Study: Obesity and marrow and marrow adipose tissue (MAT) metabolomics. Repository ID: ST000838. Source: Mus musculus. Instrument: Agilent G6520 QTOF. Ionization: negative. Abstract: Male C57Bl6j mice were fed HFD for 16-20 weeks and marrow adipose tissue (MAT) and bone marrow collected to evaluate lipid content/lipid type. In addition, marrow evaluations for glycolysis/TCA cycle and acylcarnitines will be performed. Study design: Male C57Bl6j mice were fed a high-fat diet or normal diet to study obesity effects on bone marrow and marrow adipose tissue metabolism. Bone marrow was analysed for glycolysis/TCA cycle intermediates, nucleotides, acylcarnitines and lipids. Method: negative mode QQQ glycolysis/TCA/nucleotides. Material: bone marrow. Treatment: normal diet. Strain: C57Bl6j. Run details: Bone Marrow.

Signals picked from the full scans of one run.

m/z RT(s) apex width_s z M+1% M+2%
959.520 732 1.2e3 11 - - -
790.923 732 1.2e3 12 - - -
709.003 733 2.8e3 15 - - -
548.105 733 2.4e3 18 1 25 -
229.943 733 2.0e3 24 - - -
347.993 733 1.9e3 18 - - -
724.982 733 1.6e3 15 - - -
673.005 733 1.6e3 14 - - -
327.006 733 1.2e3 11 - - -
804.928 733 1.1e3 15 - - -
671.890 733 1.1e3 14 - - -
555.960 733 1.1e3 5 - - -
581.972 733 1.1e3 4 - - -
532.002 734 4.2e3 15 1 20 -
341.005 734 2.1e3 13 - - -
494.042 734 2.1e3 14 - - -
420.946 734 2.1e3 13 - - -
744.999 734 1.7e3 20 - - -
732.959 734 1.3e3 12 - - -
533.981 734 1.1e3 9 - - -
510.018 735 1.7e3 16 1 25 -
788.952 735 1.4e3 14 - - -
208.020 735 1.4e3 15 - - -
553.983 736 3.2e3 16 - - -
251.990 736 3.0e3 10 - - -
723.017 736 1.7e3 15 - - -
959.025 736 1.6e3 13 - - -
760.974 736 1.4e3 21 - - -
547.980 736 1.4e3 9 - - -
589.959 736 1.3e3 13 - - -
303.234 737 1.7e3 77 - - -
378.966 737 1.4e3 7 - - -
802.957 737 1.1e3 20 - - -
340.026 738 1.9e3 20 - - -
267.958 738 1.1e3 4 - - -
355.000 739 3.2e3 15 - - -
492.907 739 1.6e3 8 - - -
134.897 739 1.3e3 23 - - -
552.023 740 3.0e3 21 1 20 -
256.238 740 2.4e3 288 - - -
436.938 740 1.5e3 7 - - -
683.918 740 1.1e3 7 - - -
530.041 741 4.7e3 19 - - -
418.966 741 3.8e3 18 - - -
567.997 741 3.0e3 13 - - -
737.033 741 1.2e3 9 - - -
609.984 742 1.9e3 13 - - -
301.916 742 1.8e3 10 - - -
743.039 742 1.2e3 10 - - -
721.058 742 1.1e3 9 - - -
774.994 743 1.5e3 7 - - -
759.017 743 1.5e3 7 - - -
832.970 744 1.2e3 6 - - -
433.984 744 1.1e3 13 - - -
244.020 744 1.1e3 12 - - -
434.975 745 3.7e3 11 - - -
208.021 745 2.7e3 19 - - -
283.951 745 2.3e3 20 - - -
273.995 745 1.2e3 26 - - -
790.989 745 1.1e3 6 - - -
550.065 746 2.1e3 11 1 29 -
370.016 746 1.7e3 12 - - -
906.912 746 1.2e3 13 - - -
250.032 747 4.4e3 23 1 14 -
227.984 747 3.5e3 15 - - -
528.082 747 3.4e3 11 1 25 -
417.006 747 3.0e3 13 - - -
623.996 747 2.7e3 13 1 27 48
508.911 747 2.6e3 11 - - -
846.962 747 2.4e3 11 1 27 61
751.048 747 2.2e3 10 1 29 -
697.929 747 2.0e3 12 - - -
186.000 747 1.9e3 17 - - -
767.023 747 1.8e3 11 1 25 35
371.011 747 1.7e3 14 - - -
735.071 747 1.6e3 10 1 28 -
757.054 747 1.6e3 11 - - -
922.893 747 1.3e3 11 - - -
980.018 747 1.2e3 14 - - -
260.026 747 1.1e3 9 - - -
655.945 748 4.5e3 13 - - -
576.005 748 3.7e3 11 1 21 29
773.031 748 3.5e3 11 1 29 -
789.005 748 3.4e3 10 1 26 -
228.049 748 3.2e3 18 - - -
490.939 748 2.5e3 16 - - -
221.977 748 2.4e3 19 - - -
862.937 748 2.2e3 12 1 30 70
713.904 748 2.2e3 13 - - -
371.014 748 2.0e3 10 - - -
715.900 748 2.0e3 12 - - -
673.916 748 1.9e3 14 - - -
830.988 748 1.5e3 11 1 27 -
920.896 748 1.5e3 11 - - -
639.971 749 4.7e3 12 1 26 -
129.036 749 3.2e3 17 - - -
223.995 749 2.9e3 19 - - -
657.940 749 2.7e3 13 1 23 -
613.961 749 1.8e3 11 - - -
731.877 749 1.6e3 12 - - -
699.924 749 1.6e3 11 - - -
633.963 749 1.2e3 12 - - -
878.909 749 1.2e3 11 - - -
617.989 749 1.1e3 13 - - -
406.968 750 4.8e3 14 - - -
464.928 750 3.9e3 15 1 15 63
522.887 750 2.7e3 15 - - -
671.919 750 2.6e3 12 - - -
524.884 750 2.4e3 14 - - -
804.980 750 2.1e3 9 1 31 45
729.879 750 1.6e3 13 - - -
242.964 750 1.3e3 17 - - -
430.987 750 1.2e3 16 - - -
598.817 750 1.1e3 16 - - -
506.913 751 3.4e3 17 - - -
281.971 751 2.8e3 15 - - -
289.968 751 2.7e3 19 - - -
297.929 751 1.7e3 18 - - -
408.968 751 1.3e3 11 - - -
789.833 751 1.2e3 13 - - -
279.235 752 2.9e3 229 - - -
347.926 752 1.7e3 21 - - -
580.846 752 1.4e3 15 - - -
239.969 752 1.2e3 21 - - -
243.959 753 4.7e3 21 - - -
299.922 753 3.0e3 22 - - -
301.919 753 2.0e3 14 - - -
582.844 753 1.6e3 16 - - -
564.873 753 1.5e3 16 - - -
339.925 753 1.2e3 22 - - -
359.877 753 1.2e3 22 - - -
244.017 753 1.2e3 8 - - -
911.467 753 1.2e3 15 2 98 -
540.860 753 1.1e3 15 - - -
257.936 754 4.6e3 18 - - -
315.895 754 2.9e3 18 - - -
317.893 754 2.0e3 20 - - -
305.941 754 2.0e3 18 - - -
355.889 754 1.3e3 11 - - -
566.869 754 1.2e3 16 - - -
538.860 754 1.2e3 14 - - -
548.899 754 1.1e3 17 - - -
357.883 755 1.7e3 21 - - -
363.902 755 1.6e3 19 - - -
373.855 755 1.4e3 15 - - -
259.933 756 2.4e3 19 - - -
479.822 756 1.1e3 9 - - -
379.872 756 1.1e3 12 - - -
375.851 757 1.5e3 22 - - -
421.862 757 1.4e3 12 - - -
419.867 757 1.1e3 12 - - -
94.926 759 1.9e3 28 - - -
249.976 759 1.4e3 19 - - -
92.929 761 2.9e3 56 - - -
260.884 761 1.4e3 9 - - -
244.907 761 1.2e3 33 - - -
294.877 761 1.2e3 9 - - -
196.902 762 1.4e3 11 - - -
507.084 762 1.3e3 11 - - -
412.033 763 2.4e3 11 - - -
262.874 763 2.4e3 73 - - -
198.897 763 1.8e3 53 - - -
326.853 763 1.4e3 32 - - -
384.813 763 1.1e3 18 - - -
270.839 764 1.6e3 67 - - -
421.068 764 1.3e3 15 - - -
256.859 764 1.3e3 11 - - -
274.825 764 1.2e3 49 - - -
232.837 766 1.3e3 21 - - -
376.120 767 2.1e3 11 - - -
188.939 767 1.7e3 35 - - -
290.799 767 1.7e3 83 - - -
458.751 768 1.3e3 23 - - -
338.805 769 1.5e3 66 - - -
264.870 769 1.1e3 31 - - -
212.875 769 1.1e3 13 - - -
336.810 770 2.7e3 71 - - -
182.044 770 2.6e3 11 - - -
198.018 770 2.4e3 11 - - -
350.784 770 1.2e3 16 - - -
476.714 770 1.1e3 9 - - -
214.869 771 2.3e3 100 - - -
255.978 771 1.7e3 13 - - -
320.838 773 1.5e3 46 - - -
426.715 773 1.5e3 16 - - -
286.808 773 1.4e3 27 - - -
370.752 773 1.4e3 9 - - -
408.749 773 1.3e3 35 - - -
254.874 774 1.3e3 22 - - -
468.708 774 1.2e3 46 - - -
418.766 774 1.1e3 12 - - -
288.804 775 2.3e3 113 - - -
260.881 775 2.1e3 109 - - -
428.714 775 1.5e3 22 - - -
490.694 775 1.1e3 19 - - -
550.657 775 1.1e3 6 - - -
280.845 776 1.9e3 65 - - -
249.979 776 1.8e3 10 - - -
368.759 776 1.5e3 13 - - -
623.351 776 1.3e3 15 1 49 -
534.678 776 1.2e3 44 - - -
346.764 776 1.2e3 14 - - -
548.664 776 1.2e3 16 - - -
318.852 777 1.9e3 27 - - -
216.865 777 1.6e3 68 - - -
118.970 777 1.4e3 79 - - -
358.806 778 1.1e3 7 - - -
272.831 779 2.0e3 32 - - -
516.710 779 1.1e3 33 - - -
465.168 780 3.6e3 8 1 28 -
362.105 780 2.5e3 16 - - -
532.687 780 1.4e3 81 - - -
370.753 780 1.4e3 12 - - -
394.774 781 1.7e3 53 - - -
412.739 781 1.5e3 14 - - -
472.723 781 1.2e3 25 - - -
124.008 783 4.0e3 8 - - -
167.022 783 3.6e3 5 - - -
196.904 783 1.4e3 31 - - -
376.815 783 1.3e3 24 - - -
384.807 783 1.3e3 30 - - -
116.971 784 3.8e3 133 - - -
346.766 784 1.1e3 27 - - -
221.062 785 1.7e3 15 - - -
509.084 786 3.4e3 12 1 26 -
416.030 786 1.4e3 8 - - -
424.718 786 1.1e3 22 - - -
569.104 787 1.9e3 12 - - -
461.950 787 1.9e3 8 - - -
620.990 787 1.4e3 11 - - -
618.994 787 1.3e3 11 - - -
196.907 787 1.3e3 17 - - -
545.061 788 3.3e3 14 1 23 49
585.075 788 2.8e3 13 - - -
292.825 788 1.2e3 9 - - -
236.913 788 1.2e3 24 - - -
436.080 789 2.4e3 49 - - -
583.016 789 1.9e3 14 - - -
598.991 789 1.6e3 11 - - -
540.054 790 1.3e3 10 - - -
621.335 792 4.3e3 14 1 37 20
455.088 792 1.4e3 52 - - -
412.743 793 1.3e3 81 - - -
253.051 794 3.2e3 13 - - -
310.857 794 1.1e3 8 - - -
354.780 795 2.0e3 112 - - -
291.007 795 1.9e3 10 - - -
492.694 795 1.4e3 15 - - -
364.734 795 1.1e3 46 - - -
278.849 796 4.2e3 110 - - -
358.800 797 1.6e3 17 - - -
432.738 797 1.5e3 9 - - -
254.879 797 1.3e3 15 - - -
318.859 798 1.9e3 25 - - -
416.093 798 1.3e3 14 - - -
290.801 798 1.2e3 7 - - -
378.136 800 4.0e3 14 1 20 -
595.321 800 3.2e3 13 1 38 -
421.071 800 2.2e3 55 - - -
272.833 800 1.6e3 29 - - -
643.322 800 1.3e3 14 1 37 -
619.322 801 1.8e3 14 1 44 -
236.913 802 1.6e3 13 - - -
326.847 802 1.3e3 26 - - -
458.749 803 1.4e3 54 - - -
566.637 803 1.1e3 15 - - -
548.661 804 1.7e3 72 - - -
196.911 804 1.1e3 22 - - -
408.754 805 1.7e3 80 - - -
456.758 805 1.4e3 84 - - -
476.719 805 1.3e3 85 - - -
288.122 805 1.2e3 10 - - -
624.587 806 1.1e3 8 - - -
238.862 807 1.7e3 24 - - -
302.888 807 1.3e3 35 - - -
376.819 807 1.3e3 36 - - -
394.781 808 1.3e3 36 - - -
312.841 808 1.1e3 14 - - -
474.724 809 2.1e3 84 - - -
468.713 809 1.2e3 15 - - -
402.776 809 1.1e3 30 - - -
630.622 809 1.1e3 11 - - -
530.692 810 1.2e3 17 - - -
138.942 811 4.3e3 118 - - -
352.784 811 3.3e3 112 - - -
410.747 811 2.1e3 110 - - -
554.681 811 1.4e3 52 - - -
538.702 811 1.4e3 43 - - -
596.665 811 1.3e3 72 - - -
418.762 811 1.3e3 15 - - -
612.640 812 1.4e3 73 - - -
628.617 812 1.2e3 38 - - -
508.687 813 1.1e3 15 - - -
334.818 814 2.4e3 62 - - -
286.809 814 1.8e3 88 - - -
450.748 814 1.2e3 14 - - -
376.815 814 1.1e3 7 - - -
484.681 816 1.6e3 93 - - -
506.671 816 1.3e3 19 - - -
392.785 817 1.8e3 71 - - -
414.764 817 1.4e3 18 - - -
346.770 819 1.1e3 37 - - -
124.008 820 4.4e3 5 - - -
146.046 820 3.0e3 4 - - -
132.030 820 2.0e3 6 - - -
566.632 820 1.3e3 24 - - -
254.881 820 1.3e3 34 - - -
232.839 821 1.6e3 103 - - -
550.656 822 1.2e3 68 - - -
546.661 822 1.1e3 9 - - -
444.694 822 1.1e3 16 - - -
408.760 823 1.6e3 13 - - -
400.787 825 1.7e3 113 - - -
490.698 827 2.2e3 77 - - -
212.875 827 1.6e3 95 - - -
270.842 827 1.4e3 14 - - -
334.824 828 2.2e3 44 - - -
254.885 828 1.3e3 12 - - -
416.764 829 2.5e3 99 - - -
230.843 829 2.4e3 115 - - -
280.845 829 1.8e3 49 - - -
492.695 830 1.8e3 43 - - -
508.680 830 1.2e3 16 - - -
564.632 831 1.6e3 48 - - -
414.766 831 1.3e3 19 - - -
546.667 831 1.2e3 59 - - -
370.755 832 2.3e3 75 - - -
318.862 832 2.0e3 13 - - -
472.729 832 1.8e3 84 - - -
114.981 832 1.7e3 126 - - -
398.793 832 1.3e3 80 - - -
376.819 832 1.3e3 28 - - -
432.739 834 2.7e3 44 - - -
238.862 834 2.5e3 73 - - -
428.715 834 1.8e3 81 - - -
276.991 834 1.7e3 13 - - -
239.036 835 3.0e3 13 - - -
328.818 836 1.2e3 6 - - -
312.841 836 1.2e3 19 - - -
310.797 837 3.4e3 64 - - -
434.740 837 1.7e3 21 - - -
444.689 837 1.4e3 43 - - -
302.782 837 1.2e3 42 - - -
296.821 838 3.0e3 89 - - -
306.773 838 1.4e3 85 - - -
156.913 838 1.4e3 83 - - -
384.729 838 1.4e3 33 - - -
362.738 839 1.1e3 58 - - -
570.655 841 1.1e3 17 - - -
442.690 842 1.6e3 60 - - -
262.877 842 1.2e3 11 - - -
508.674 842 1.1e3 5 - - -
368.758 843 3.3e3 87 - - -
342.828 843 2.2e3 106 - - -
112.897 843 1.9e3 106 - - -
228.849 843 1.5e3 81 - - -
394.787 844 1.2e3 28 - - -
500.654 844 1.1e3 42 - - -
72.970 845 1.2e3 105 - - -
312.844 845 1.2e3 22 - - -
532.695 845 1.1e3 18 - - -
562.631 845 1.1e3 14 - - -
366.761 846 1.7e3 76 - - -
434.732 846 1.4e3 7 - - -
488.701 847 1.7e3 56 - - -
414.768 847 1.5e3 29 - - -
506.675 847 1.5e3 50 - - -
276.855 848 3.2e3 86 - - -
418.760 848 1.5e3 40 - - -
254.885 848 1.2e3 39 - - -
326.841 849 1.2e3 10 - - -
566.634 849 1.1e3 11 - - -
350.788 850 2.8e3 81 - - -
358.804 850 2.7e3 74 - - -
312.794 850 2.1e3 57 - - -
302.783 850 1.3e3 24 - - -
686.577 850 1.2e3 49 - - -
362.741 850 1.2e3 21 - - -
448.708 851 1.2e3 20 - - -
304.777 852 2.0e3 98 - - -
424.721 852 1.6e3 72 - - -
434.747 852 1.4e3 8 - - -
372.751 852 1.2e3 14 - - -
374.775 853 1.7e3 60 - - -
564.633 853 1.3e3 21 - - -
426.718 854 2.3e3 94 - - -
222.887 855 2.2e3 86 - - -
1051.538 855 1.7e3 12 2 97 -
392.795 855 1.7e3 53 - - -
270.846 857 1.6e3 34 - - -
247.044 857 1.3e3 46 - - -
154.919 859 3.6e3 76 - - -
474.731 859 1.3e3 14 - - -
292.829 861 2.5e3 81 - - -
258.040 861 2.4e3 11 - - -
60.994 861 1.7e3 61 - - -
386.730 861 1.3e3 11 - - -
474.723 863 1.3e3 8 - - -
467.017 864 1.7e3 12 - - -
442.691 865 1.3e3 17 - - -
